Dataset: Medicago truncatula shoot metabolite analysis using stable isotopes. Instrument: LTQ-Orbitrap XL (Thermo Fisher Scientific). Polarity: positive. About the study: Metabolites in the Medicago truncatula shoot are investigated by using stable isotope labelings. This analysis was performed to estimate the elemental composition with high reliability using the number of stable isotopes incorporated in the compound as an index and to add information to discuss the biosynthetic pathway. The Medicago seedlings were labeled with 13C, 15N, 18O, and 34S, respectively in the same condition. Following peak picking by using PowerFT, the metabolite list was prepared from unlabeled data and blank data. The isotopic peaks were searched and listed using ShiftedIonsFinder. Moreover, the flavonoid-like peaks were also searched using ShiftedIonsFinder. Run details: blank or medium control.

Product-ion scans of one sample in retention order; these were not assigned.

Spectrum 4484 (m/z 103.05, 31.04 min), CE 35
59.92, 100; 81.79, 79; 90.31, 18; 90.96, 35

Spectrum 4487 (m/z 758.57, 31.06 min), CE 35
281.17, 62; 282.34, 18; 295.82, 29; 299.07, 33; 331.02, 22; 341.00, 30; 389.45, 23; 429.40, 19; 466.49, 31; 501.09, 18; 502.68, 42; 561.19, 19; 564.01, 17; 575.59, 18; 601.27, 19; 647.52, 38; 661.59, 72; 696.34, 59; 712.26, 27; 713.61, 43; 714.60, 31; 741.06, 100

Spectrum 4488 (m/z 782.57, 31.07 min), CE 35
302.34, 15; 373.00, 16; 502.65, 21; 520.82, 9; 540.36, 20; 552.06, 21; 597.49, 15; 599.64, 10; 601.51, 18; 606.21, 22; 619.62, 11; 682.60, 10; 684.35, 27; 697.11, 55; 698.10, 50; 699.87, 20; 719.14, 37; 722.99, 77; 723.61, 100; 735.91, 26; 745.90, 8; 764.60, 14

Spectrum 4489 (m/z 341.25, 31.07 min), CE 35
305.38, 5; 323.31, 100

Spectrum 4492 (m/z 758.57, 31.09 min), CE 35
281.16, 94; 341.12, 28; 427.17, 29; 429.18, 42; 503.04, 100; 574.53, 23; 576.49, 23; 604.20, 25; 647.70, 61; 659.64, 50; 661.50, 27; 671.67, 25; 674.24, 28; 694.13, 26; 695.66, 23; 703.41, 34; 711.61, 33; 712.54, 48; 723.43, 38; 738.90, 35; 739.52, 67; 740.82, 71

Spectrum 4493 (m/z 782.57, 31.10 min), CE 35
308.53, 9; 403.12, 5; 412.57, 12; 431.58, 6; 441.19, 8; 515.39, 8; 520.18, 9; 526.43, 8; 540.31, 6; 597.72, 6; 599.53, 18; 670.53, 6; 691.77, 6; 696.98, 6; 701.54, 8; 719.01, 18; 723.33, 100; 735.89, 12; 736.65, 7; 758.95, 11; 764.25, 12; 765.45, 10

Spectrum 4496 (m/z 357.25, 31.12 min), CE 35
245.27, 5; 321.38, 13; 339.29, 100

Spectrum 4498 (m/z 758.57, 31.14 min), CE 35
281.16, 100; 282.22, 26; 399.68, 32; 496.64, 23; 500.95, 29; 502.89, 30; 603.37, 17; 658.98, 36; 660.51, 17; 661.41, 22; 672.22, 43; 673.96, 19; 676.41, 16; 693.74, 21; 695.17, 17; 711.16, 17; 712.29, 17; 731.86, 51; 739.17, 60; 740.43, 79; 741.57, 69; 743.43, 35

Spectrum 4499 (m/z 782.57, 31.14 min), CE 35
302.13, 34; 353.06, 16; 459.05, 11; 474.97, 6; 502.42, 13; 518.54, 4; 520.39, 5; 522.57, 6; 525.56, 7; 532.88, 10; 566.18, 7; 646.23, 8; 649.45, 8; 697.21, 9; 698.21, 10; 722.46, 17; 723.53, 100; 740.91, 11; 750.56, 7; 751.64, 8; 764.47, 20; 767.29, 10

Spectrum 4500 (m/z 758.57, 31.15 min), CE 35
267.19, 13; 281.02, 26; 282.21, 42; 299.14, 22; 335.26, 13; 402.85, 16; 446.23, 27; 489.78, 13; 496.96, 14; 502.51, 31; 504.04, 31; 521.19, 37; 625.36, 21; 647.67, 64; 660.98, 24; 673.83, 26; 701.47, 13; 712.15, 24; 713.04, 30; 723.68, 19; 740.12, 14; 741.48, 100

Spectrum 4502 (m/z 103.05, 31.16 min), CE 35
59.91, 100; 81.85, 85; 90.70, 56

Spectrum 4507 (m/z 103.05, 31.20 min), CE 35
59.89, 100; 81.83, 84; 90.74, 47

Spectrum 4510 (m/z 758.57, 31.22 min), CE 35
273.68, 34; 281.15, 100; 298.76, 38; 429.23, 45; 478.45, 28; 502.84, 64; 539.78, 25; 645.59, 44; 647.77, 37; 659.59, 22; 660.61, 37; 693.66, 28; 696.65, 20; 711.08, 24; 712.05, 26; 712.98, 30; 713.59, 25; 722.88, 25; 723.51, 23; 739.54, 53; 740.55, 56; 741.43, 97

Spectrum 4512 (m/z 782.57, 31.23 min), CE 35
334.21, 19; 392.33, 18; 409.22, 17; 443.31, 20; 502.63, 41; 520.49, 27; 522.33, 16; 599.56, 26; 663.16, 16; 666.25, 14; 675.81, 17; 696.97, 29; 718.56, 16; 719.37, 12; 723.63, 100; 735.47, 29; 736.38, 56; 746.73, 27; 748.64, 20; 758.23, 13; 761.72, 14; 764.73, 51

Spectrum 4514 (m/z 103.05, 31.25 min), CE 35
59.98, 100; 81.83, 98; 90.74, 60

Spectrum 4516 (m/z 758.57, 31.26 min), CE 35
281.30, 100; 341.20, 45; 368.61, 20; 466.56, 54; 501.58, 32; 502.86, 79; 520.35, 43; 642.62, 26; 645.90, 63; 646.71, 20; 647.69, 51; 659.64, 51; 661.60, 37; 672.51, 36; 678.06, 19; 697.64, 18; 710.93, 60; 713.45, 25; 723.78, 37; 739.33, 72; 740.30, 82; 741.42, 38

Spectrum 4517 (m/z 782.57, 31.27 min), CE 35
453.33, 13; 487.40, 8; 502.63, 47; 527.80, 23; 566.49, 14; 589.67, 8; 590.60, 19; 608.45, 21; 619.03, 37; 623.04, 9; 653.13, 21; 695.36, 33; 697.11, 71; 719.07, 37; 723.01, 75; 723.61, 100; 726.43, 15; 735.98, 23; 736.66, 22; 753.24, 14; 764.56, 20; 765.60, 11

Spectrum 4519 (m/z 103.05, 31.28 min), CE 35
59.88, 92; 81.78, 100; 90.61, 50

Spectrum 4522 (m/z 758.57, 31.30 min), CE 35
281.14, 100; 295.28, 18; 325.32, 16; 341.18, 17; 429.18, 27; 452.50, 15; 496.29, 16; 502.68, 28; 503.58, 25; 641.62, 24; 645.37, 22; 646.58, 15; 647.61, 47; 672.17, 17; 683.75, 19; 693.74, 17; 711.07, 28; 711.98, 15; 721.34, 18; 739.47, 72; 740.61, 34; 741.57, 41

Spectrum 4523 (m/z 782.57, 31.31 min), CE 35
430.66, 6; 437.26, 7; 441.37, 11; 453.46, 7; 466.07, 11; 502.49, 23; 520.72, 10; 527.29, 6; 548.10, 12; 551.39, 6; 599.17, 14; 652.21, 16; 653.75, 10; 697.16, 6; 709.70, 9; 719.30, 38; 722.63, 36; 723.57, 100; 736.52, 18; 745.59, 6; 764.31, 77; 765.81, 11

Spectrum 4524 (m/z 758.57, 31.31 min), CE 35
249.28, 36; 281.14, 49; 282.22, 74; 374.67, 62; 416.29, 44; 429.26, 37; 430.41, 22; 459.75, 23; 478.26, 25; 496.35, 37; 503.91, 34; 547.62, 31; 601.45, 34; 647.62, 46; 661.49, 23; 674.29, 46; 692.23, 27; 712.65, 62; 722.99, 41; 728.42, 22; 730.13, 26; 741.53, 100

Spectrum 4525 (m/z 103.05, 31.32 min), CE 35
59.99, 91; 81.79, 100; 90.74, 59

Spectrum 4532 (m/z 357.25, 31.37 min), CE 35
245.28, 6; 321.37, 10; 339.32, 100

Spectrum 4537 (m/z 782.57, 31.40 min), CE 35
361.28, 68; 421.58, 44; 443.26, 59; 467.28, 21; 526.03, 21; 543.27, 24; 560.80, 26; 625.52, 48; 627.40, 45; 629.44, 32; 671.63, 34; 685.67, 100; 686.28, 65; 698.87, 29; 708.49, 80; 720.08, 42; 723.03, 46; 724.46, 65; 747.57, 32; 756.93, 31; 765.20, 53; 766.00, 21

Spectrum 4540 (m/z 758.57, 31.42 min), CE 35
249.30, 24; 281.25, 100; 340.99, 31; 397.05, 20; 429.20, 31; 496.39, 22; 503.19, 63; 585.17, 26; 627.71, 25; 636.64, 21; 645.58, 60; 647.64, 53; 657.49, 20; 659.51, 55; 660.67, 23; 671.88, 23; 700.93, 20; 712.91, 38; 737.63, 23; 738.87, 34; 739.88, 73; 740.75, 58

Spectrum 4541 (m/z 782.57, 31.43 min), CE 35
283.17, 9; 314.77, 8; 316.46, 12; 446.43, 6; 485.46, 8; 502.37, 12; 520.34, 6; 526.37, 11; 599.63, 10; 608.40, 11; 620.28, 5; 640.03, 8; 692.13, 18; 694.49, 7; 696.71, 5; 698.40, 9; 713.90, 6; 722.27, 8; 723.53, 100; 735.57, 20; 746.39, 9; 763.97, 7

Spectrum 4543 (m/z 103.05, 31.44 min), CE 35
59.90, 100; 81.88, 72; 90.67, 49

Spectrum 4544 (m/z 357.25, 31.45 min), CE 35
263.36, 4; 315.83, 6; 321.38, 9; 339.33, 100

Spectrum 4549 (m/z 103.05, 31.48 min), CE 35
59.95, 100; 81.79, 97; 90.75, 50

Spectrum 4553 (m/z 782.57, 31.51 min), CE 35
259.70, 11; 427.24, 21; 502.44, 58; 503.32, 9; 520.36, 19; 539.83, 11; 599.58, 45; 624.59, 12; 629.17, 19; 632.68, 8; 650.46, 12; 685.36, 7; 695.02, 25; 696.92, 24; 697.82, 12; 705.38, 9; 714.08, 15; 719.67, 14; 722.95, 34; 723.62, 100; 764.30, 28; 766.48, 8

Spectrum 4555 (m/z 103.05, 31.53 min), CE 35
59.95, 100; 81.82, 99; 90.70, 59

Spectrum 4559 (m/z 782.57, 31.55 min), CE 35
315.21, 5; 327.95, 4; 471.44, 9; 502.41, 9; 512.12, 6; 517.11, 11; 520.77, 4; 582.60, 6; 598.88, 10; 599.85, 12; 612.14, 4; 612.95, 5; 619.91, 12; 662.47, 6; 684.66, 10; 701.13, 7; 716.95, 5; 719.51, 8; 722.84, 21; 723.50, 100; 736.11, 40; 764.39, 32

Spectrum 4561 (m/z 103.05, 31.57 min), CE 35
59.99, 100; 81.80, 80; 90.67, 45

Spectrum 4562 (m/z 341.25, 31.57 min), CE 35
247.33, 6; 323.28, 100; 341.22, 4

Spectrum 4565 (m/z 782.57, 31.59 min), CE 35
269.50, 4; 478.60, 8; 502.47, 20; 503.59, 8; 520.39, 5; 562.29, 9; 597.62, 9; 599.68, 22; 697.82, 14; 722.82, 24; 723.53, 100; 738.34, 5; 764.26, 8

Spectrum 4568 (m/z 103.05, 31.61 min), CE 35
60.00, 100; 81.83, 90; 90.73, 57

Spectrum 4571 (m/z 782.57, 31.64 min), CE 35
267.41, 10; 283.30, 9; 500.21, 9; 501.38, 26; 502.48, 45; 525.20, 7; 577.70, 9; 581.64, 11; 599.54, 28; 648.77, 26; 684.30, 8; 686.01, 8; 696.70, 17; 697.95, 7; 701.05, 9; 719.40, 10; 721.56, 12; 722.43, 39; 723.51, 100; 738.76, 8; 741.04, 28; 764.53, 20

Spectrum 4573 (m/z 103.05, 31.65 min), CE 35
59.97, 100; 81.83, 83; 90.67, 43

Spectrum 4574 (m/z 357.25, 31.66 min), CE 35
245.30, 4; 321.24, 8; 339.25, 100

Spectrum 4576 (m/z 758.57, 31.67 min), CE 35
281.16, 100; 341.11, 30; 429.12, 26; 441.30, 25; 478.70, 37; 502.68, 83; 504.15, 46; 615.57, 27; 616.63, 26; 617.39, 33; 645.44, 35; 647.63, 30; 659.66, 29; 660.69, 63; 661.49, 25; 668.66, 66; 711.63, 30; 735.18, 59; 738.39, 47; 739.34, 61; 740.38, 45; 741.28, 37

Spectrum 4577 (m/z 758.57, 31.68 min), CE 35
281.31, 29; 282.21, 29; 341.19, 19; 358.60, 19; 366.02, 48; 478.27, 28; 496.51, 53; 497.60, 31; 502.97, 68; 504.29, 23; 603.42, 22; 641.72, 34; 646.84, 52; 647.51, 40; 653.57, 20; 659.29, 24; 673.81, 40; 695.17, 25; 713.11, 80; 735.96, 35; 740.95, 44; 741.60, 100

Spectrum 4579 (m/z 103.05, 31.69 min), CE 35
60.02, 100; 81.87, 90; 90.70, 55; 99.60, 5

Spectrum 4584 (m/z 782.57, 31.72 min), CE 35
320.22, 5; 351.67, 5; 384.93, 6; 428.48, 13; 471.33, 7; 478.54, 11; 502.34, 5; 522.42, 7; 581.49, 8; 586.34, 6; 587.58, 6; 597.82, 7; 599.54, 8; 697.62, 9; 699.57, 11; 702.71, 6; 703.62, 7; 722.87, 9; 723.50, 100; 753.33, 9; 764.29, 20

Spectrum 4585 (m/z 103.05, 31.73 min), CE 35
59.94, 94; 81.75, 100; 90.71, 54

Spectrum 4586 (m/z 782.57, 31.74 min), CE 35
461.37, 67; 471.27, 29; 501.35, 19; 502.62, 59; 521.34, 42; 549.29, 31; 588.25, 18; 593.59, 16; 600.73, 77; 626.28, 52; 628.84, 29; 645.43, 58; 685.65, 44; 693.99, 28; 698.02, 100; 715.08, 20; 724.71, 38; 731.50, 35; 737.49, 84; 747.22, 60; 751.51, 47; 765.61, 90

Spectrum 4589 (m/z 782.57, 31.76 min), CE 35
295.77, 5; 350.53, 5; 413.51, 5; 470.19, 5; 482.26, 5; 487.22, 6; 502.62, 22; 520.37, 22; 524.94, 10; 599.56, 4; 608.74, 12; 613.85, 8; 684.72, 4; 713.54, 8; 722.23, 12; 723.42, 100; 735.49, 18; 742.11, 10; 745.81, 11; 764.53, 24; 772.79, 13; 782.20, 7

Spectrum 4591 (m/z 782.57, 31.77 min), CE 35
392.50, 36; 393.55, 11; 403.11, 13; 443.25, 16; 461.30, 11; 497.47, 29; 555.21, 19; 589.57, 15; 625.42, 15; 629.52, 16; 637.45, 12; 655.60, 12; 665.35, 11; 667.68, 30; 681.28, 13; 697.97, 14; 720.15, 41; 724.36, 100; 727.66, 21; 737.03, 26; 764.24, 15; 765.25, 45

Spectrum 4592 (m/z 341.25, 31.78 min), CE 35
305.23, 5; 323.37, 100

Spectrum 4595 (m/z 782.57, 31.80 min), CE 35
277.04, 10; 334.29, 10; 455.19, 5; 456.48, 4; 458.32, 11; 502.36, 10; 504.70, 17; 520.41, 21; 586.05, 5; 598.49, 13; 599.63, 13; 618.64, 6; 686.14, 8; 694.62, 8; 696.79, 9; 704.90, 5; 705.72, 5; 723.46, 100; 736.25, 11; 759.41, 10; 763.93, 10

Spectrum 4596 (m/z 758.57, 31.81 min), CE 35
281.17, 29; 282.05, 45; 349.47, 23; 429.90, 30; 440.37, 24; 486.35, 24; 502.70, 60; 503.76, 74; 574.54, 37; 575.56, 20; 603.57, 16; 629.58, 17; 631.49, 20; 647.56, 100; 661.44, 45; 662.07, 17; 665.34, 18; 677.90, 25; 723.70, 47; 727.42, 18; 740.37, 21; 741.51, 37

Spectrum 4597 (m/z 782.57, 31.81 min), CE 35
351.13, 16; 371.39, 12; 392.00, 23; 453.59, 10; 460.34, 13; 482.29, 12; 503.58, 19; 521.65, 11; 599.63, 32; 657.93, 12; 671.64, 14; 685.74, 16; 698.11, 32; 699.27, 13; 703.01, 18; 715.47, 14; 719.88, 14; 724.51, 100; 737.71, 14; 749.55, 16; 751.20, 11; 765.18, 40

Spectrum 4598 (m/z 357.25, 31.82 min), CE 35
245.30, 4; 263.44, 5; 321.48, 12; 339.29, 100

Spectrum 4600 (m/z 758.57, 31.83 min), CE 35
281.30, 75; 341.26, 20; 427.78, 37; 429.05, 32; 430.01, 20; 496.31, 52; 497.33, 20; 502.94, 47; 573.71, 20; 618.99, 20; 645.64, 25; 646.87, 29; 659.51, 41; 661.22, 27; 704.13, 28; 711.44, 37; 712.16, 20; 721.38, 29; 737.30, 28; 739.16, 100; 740.00, 42; 740.88, 23

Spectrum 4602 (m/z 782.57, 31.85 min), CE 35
368.38, 20; 449.83, 6; 450.94, 4; 467.28, 27; 502.20, 26; 520.53, 6; 577.62, 16; 599.39, 18; 666.38, 4; 684.69, 7; 694.05, 5; 696.89, 4; 719.01, 5; 722.59, 26; 723.55, 100; 735.86, 6; 739.35, 8; 746.21, 7; 753.64, 5; 764.30, 38; 766.37, 10

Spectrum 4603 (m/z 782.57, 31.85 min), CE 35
287.33, 24; 330.30, 23; 335.43, 18; 363.40, 17; 381.17, 12; 447.46, 21; 471.42, 53; 485.51, 13; 502.58, 23; 521.58, 70; 541.46, 17; 566.30, 31; 569.45, 47; 600.72, 61; 601.82, 12; 669.21, 15; 697.93, 100; 698.91, 61; 724.57, 79; 737.35, 52; 749.63, 18; 765.29, 23

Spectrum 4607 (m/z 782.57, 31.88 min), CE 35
330.96, 11; 353.43, 5; 369.23, 7; 393.13, 9; 448.17, 11; 465.27, 13; 502.65, 18; 509.23, 7; 520.44, 41; 531.59, 8; 598.53, 10; 599.71, 30; 618.96, 9; 649.73, 8; 690.47, 6; 696.93, 33; 722.35, 33; 723.40, 100; 736.52, 28; 763.85, 13; 764.55, 26; 782.45, 11

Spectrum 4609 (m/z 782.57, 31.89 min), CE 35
313.46, 17; 416.39, 27; 427.26, 17; 453.26, 14; 502.49, 26; 503.56, 50; 521.76, 27; 555.24, 16; 586.12, 14; 597.79, 16; 599.38, 29; 611.43, 16; 618.73, 35; 698.75, 54; 715.68, 20; 723.28, 23; 724.54, 100; 737.15, 68; 738.03, 18; 764.68, 29; 765.50, 60; 769.30, 16

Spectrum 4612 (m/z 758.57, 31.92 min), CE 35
281.20, 100; 399.03, 17; 429.01, 43; 445.19, 20; 496.42, 26; 502.72, 74; 603.19, 13; 645.67, 47; 646.53, 16; 661.58, 26; 672.46, 46; 674.40, 14; 704.72, 16; 711.64, 53; 712.68, 17; 713.40, 16; 721.54, 19; 723.25, 14; 738.85, 36; 739.67, 61; 740.50, 28; 741.35, 51

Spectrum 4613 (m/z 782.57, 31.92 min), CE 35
248.15, 5; 288.02, 5; 332.34, 6; 441.32, 8; 443.29, 6; 469.78, 5; 502.60, 30; 581.48, 8; 599.32, 10; 606.52, 5; 613.17, 5; 670.54, 5; 682.66, 7; 693.67, 7; 697.29, 6; 699.65, 7; 719.03, 15; 723.15, 100; 724.01, 10; 736.00, 11; 746.76, 6; 764.66, 7

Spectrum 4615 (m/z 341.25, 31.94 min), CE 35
247.27, 5; 295.27, 4; 323.23, 100
